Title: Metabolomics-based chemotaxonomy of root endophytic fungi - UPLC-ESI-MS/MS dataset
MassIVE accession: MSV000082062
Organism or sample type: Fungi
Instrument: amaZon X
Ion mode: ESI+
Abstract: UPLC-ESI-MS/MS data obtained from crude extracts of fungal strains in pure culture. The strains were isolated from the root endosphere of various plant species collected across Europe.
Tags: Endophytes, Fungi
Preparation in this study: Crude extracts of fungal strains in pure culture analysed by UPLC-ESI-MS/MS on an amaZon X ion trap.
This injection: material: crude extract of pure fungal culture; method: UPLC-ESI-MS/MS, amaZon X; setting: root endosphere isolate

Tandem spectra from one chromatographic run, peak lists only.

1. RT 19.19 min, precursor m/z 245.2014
mz = [117.142, 120.038, 172.914, 185.058, 186.073, 187.991, 189.114, 199.067, 215.049, 217.068];
RelativeIntensity = [14, 100, 26, 13, 22, 18, 13, 17, 10, 37];

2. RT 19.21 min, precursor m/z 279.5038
mz = [135.006, 170.046, 171.025, 181.069, 191.194, 208.081, 219.024, 234.020, 235.004, 263.936];
RelativeIntensity = [30, 82, 50, 25, 21, 28, 18, 100, 25, 20];

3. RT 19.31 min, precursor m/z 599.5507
mz = [299.210, 444.210, 467.202, 539.972, 553.897, 555.274, 567.834, 591.551, 594.464, 597.992];
RelativeIntensity = [48, 48, 53, 50, 55, 42, 100, 42, 52, 77];

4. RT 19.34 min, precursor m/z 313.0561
mz = [137.090, 145.110, 221.241, 225.990, 231.834, 255.303, 258.190, 275.150, 289.149, 292.121];
RelativeIntensity = [54, 52, 54, 46, 60, 45, 98, 100, 64, 56];
